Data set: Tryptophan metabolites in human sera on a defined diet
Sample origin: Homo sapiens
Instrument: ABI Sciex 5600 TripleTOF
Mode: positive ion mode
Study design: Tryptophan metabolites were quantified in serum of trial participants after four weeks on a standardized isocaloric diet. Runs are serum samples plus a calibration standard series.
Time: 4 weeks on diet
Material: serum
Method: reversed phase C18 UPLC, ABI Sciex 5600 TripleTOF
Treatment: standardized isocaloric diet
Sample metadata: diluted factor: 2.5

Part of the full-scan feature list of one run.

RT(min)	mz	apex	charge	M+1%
4.99	90.515	3.1e2	-	-
4.99	128.982	3.0e2	-	-
4.99	139.088	3.0e2	-	-
4.99	93.079	2.8e2	-	-
4.99	110.068	2.5e2	-	-
4.99	236.193	2.5e2	-	-
4.99	171.164	2.5e2	-	-
4.99	124.049	2.2e2	-	-
4.99	187.079	2.2e2	-	-
4.99	99.051	1.9e2	-	-
4.99	107.960	1.8e2	-	-
4.99	73.951	1.7e2	-	-
4.99	202.972	1.7e2	-	-
4.99	200.095	1.7e2	-	-
4.99	97.961	1.6e2	-	-
4.99	190.127	1.5e2	-	-
4.99	283.204	1.4e2	-	-
4.99	95.056	1.3e2	-	-
4.99	221.211	1.2e2	-	-
4.99	163.126	6.9e1	-	-
5.02	145.943	6.2e2	-	-
5.02	186.975	3.3e2	-	-
5.02	61.011	1.3e2	-	-
5.06	89.946	8.2e2	-	-
5.06	124.975	6.7e2	-	-
5.06	190.952	3.7e2	-	-
5.06	258.044	3.7e2	-	-
5.06	129.065	3.2e2	-	-
5.06	183.121	3.1e2	-	-
5.06	140.081	3.0e2	-	-
5.06	111.053	2.9e2	-	-
5.06	156.980	2.8e2	-	-
5.06	235.121	2.2e2	-	-
5.06	234.006	2.0e2	-	-
5.06	383.340	1.9e2	-	-
5.06	84.050	1.8e2	-	-
5.06	83.055	1.6e2	-	-
5.06	110.969	1.6e2	-	-
5.06	181.101	1.6e2	-	-
5.06	195.085	1.5e2	-	-
5.06	153.142	1.5e2	-	-
5.06	101.972	1.5e2	-	-
5.06	202.129	1.2e2	-	-
5.06	147.127	1.2e2	-	-
5.06	270.309	1.1e2	-	-
5.06	98.067	9.6e1	-	-
5.06	168.082	9.0e1	-	-
5.06	138.991	8.2e1	-	-
5.06	241.908	7.5e1	-	-
5.06	121.112	4.6e1	-	-
5.10	101.067	1.8e2	-	-
5.10	393.341	8.2e1	-	-
5.14	114.100	7.7e2	-	-
5.14	166.101	7.7e2	-	-
5.14	349.224	6.5e2	-	-
5.14	142.099	1.2e2	-	-
5.18	215.147	7.2e2	-	-
5.18	194.094	6.0e2	-	-
5.18	197.107	3.2e2	-	-
5.18	167.932	1.6e2	-	-
5.18	290.189	1.5e2	-	-
5.18	152.082	9.9e1	-	-
5.18	223.120	9.4e1	-	-
5.18	201.976	8.4e1	-	-
5.18	271.292	6.8e1	-	-
5.22	190.068	5.6e2	-	-
5.22	279.122	2.0e2	-	-
5.22	287.177	1.6e2	-	-
5.22	207.121	1.0e2	-	-
5.22	275.189	8.7e1	-	-
5.22	218.132	6.7e1	-	-
5.25	178.140	7.0e1	-	-
5.25	111.126	5.9e1	-	-
5.29	128.962	5.3e2	-	-
5.29	137.108	4.3e2	-	-
5.29	225.135	3.0e2	-	-
5.29	126.976	2.8e2	-	-
5.29	119.095	2.7e2	-	-
5.29	283.146	2.4e2	-	-
5.29	201.092	1.2e2	-	-
5.29	369.391	1.2e2	-	-
5.29	138.000	1.1e2	-	-
5.29	358.240	8.1e1	-	-
5.29	99.957	6.8e1	-	-
5.29	381.323	6.8e1	-	-
5.29	191.954	6.4e1	-	-
5.29	154.982	6.2e1	-	-
5.29	135.128	5.9e1	-	-
5.29	133.940	5.7e1	-	-
5.29	74.942	4.6e1	-	-
5.29	102.961	4.6e1	-	-
5.33	267.208	2.0e2	-	-
5.33	223.117	1.2e2	-	-
5.33	132.015	1.1e2	-	-
5.33	258.913	9.3e1	-	-
5.33	253.206	9.2e1	-	-
5.33	139.052	8.9e1	-	-
5.33	239.260	8.1e1	-	-
5.33	185.101	7.9e1	-	-
5.33	177.107	7.3e1	-	-
